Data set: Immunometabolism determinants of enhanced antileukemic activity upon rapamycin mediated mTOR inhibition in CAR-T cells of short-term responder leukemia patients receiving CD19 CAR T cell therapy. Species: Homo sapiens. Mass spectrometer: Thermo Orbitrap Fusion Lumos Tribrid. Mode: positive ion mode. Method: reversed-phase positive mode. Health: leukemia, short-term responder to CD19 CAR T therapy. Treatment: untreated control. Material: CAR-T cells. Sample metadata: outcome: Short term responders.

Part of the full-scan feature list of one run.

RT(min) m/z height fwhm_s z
14.92 486.3791 5.0e5 44 -
14.93 806.5679 1.1e6 59 -
14.93 776.5684 8.6e5 5 -
14.93 811.6028 7.2e5 65 -
14.93 417.2104 5.0e5 22 -
14.93 377.3049 4.9e5 25 -
14.94 521.1181 1.6e6 4 1
14.94 299.0620 8.2e5 10 -
14.94 550.3224 5.1e5 14 -
14.94 534.3277 5.1e5 9 -
14.94 421.2612 4.6e5 4 -
14.94 573.2884 4.2e5 4 -
14.94 269.2113 4.0e5 6 -
14.94 830.5677 3.9e5 5 -
14.95 688.5208 1.7e6 6 1
14.95 732.5492 1.4e6 7 1
14.95 556.1551 1.3e6 3 1
14.95 558.3190 1.0e6 3 -
14.95 181.0860 6.3e5 6 -
14.95 248.0589 5.4e5 11 -
14.95 283.2633 5.1e5 12 -
14.95 506.3293 5.0e5 4 -
14.95 356.0698 4.8e5 3 -
14.95 267.1957 4.6e5 7 -
14.95 137.0597 4.1e5 7 -
14.95 402.2854 4.0e5 10 -
14.95 405.3365 3.7e5 8 -
14.95 726.5441 3.3e5 3 -
14.96 225.1487 5.3e5 14 -
14.96 435.3093 5.3e5 22 -
14.96 490.2640 4.5e5 3 -
14.96 430.2799 4.2e5 3 -
14.96 496.3118 4.1e5 10 -
14.96 792.5518 4.1e5 5 -
14.96 479.3022 4.0e5 3 -
14.96 387.2376 3.7e5 9 -
14.97 137.1325 6.0e5 60 -
14.97 407.3156 6.0e5 8 -
14.97 323.2579 4.9e5 5 -
14.97 299.1855 4.6e5 9 -
14.98 111.5218 9.5e5 12 -
14.98 255.1955 5.8e5 37 -
14.98 401.1785 5.5e5 21 -
14.98 267.1213 5.3e5 5 -
14.98 407.2440 4.5e5 3 -
14.98 309.2792 4.3e5 9 -
14.98 177.0911 4.2e5 6 -
14.98 420.2232 3.7e5 8 -
14.99 711.4077 1.7e6 3 -
14.99 689.4261 1.6e6 4 1
14.99 292.1758 6.2e5 66 -
14.99 313.2377 5.5e5 10 -
14.99 169.1223 5.1e5 25 -
14.99 518.3325 4.6e5 12 -
14.99 796.5844 4.0e5 7 -
15.00 453.3576 6.1e5 9 -
15.00 179.1431 5.9e5 30 -
15.00 421.3313 5.8e5 13 -
15.00 456.3685 4.2e5 10 -
15.00 416.2283 3.6e5 5 -
15.00 143.9590 3.6e5 6 -
15.01 299.1488 7.0e5 56 -
15.01 367.2841 5.6e5 6 -
15.01 409.2592 5.4e5 50 -
15.02 508.3047 1.2e6 6 1
15.02 197.1536 5.9e5 9 -
15.02 339.1416 5.1e5 7 -
15.02 363.3257 5.1e5 7 -
15.02 426.2701 4.8e5 22 -
15.02 437.2546 4.7e5 19 -
15.02 475.3401 4.6e5 6 -
15.02 318.2277 4.6e5 16 -
15.02 171.1492 3.9e5 3 -
15.02 777.2332 3.6e5 3 -
15.02 107.0855 3.6e5 8 -
15.02 649.4015 1.3e6 14 1
15.02 473.2358 8.1e5 86 -
15.02 750.5429 7.8e5 48 -
15.02 442.3894 7.8e5 15 -
15.02 1001.2861 7.5e5 6 -
15.02 461.2359 7.3e5 93 -
15.02 627.5349 6.9e5 43 -
15.02 1073.3073 6.3e5 13 -
15.02 309.1315 5.0e5 13 -
15.02 1075.3032 5.0e5 5 -
15.02 524.3068 5.0e5 26 -
15.02 478.2650 5.0e5 19 -
15.02 446.2392 4.5e5 9 -
15.02 319.1944 4.1e5 4 -
15.03 353.1574 7.5e5 27 -
15.03 239.1491 6.1e5 10 -
15.03 359.2063 4.3e5 9 -
15.04 221.1170 1.8e6 3 -
15.04 685.4356 1.3e6 21 -
15.04 220.1165 7.9e5 3 -
15.04 336.3112 7.3e5 4 -
15.04 221.1538 5.9e5 63 -
15.04 256.1544 5.2e5 39 -
15.04 481.2797 4.9e5 7 -
15.04 314.1964 4.6e5 12 -
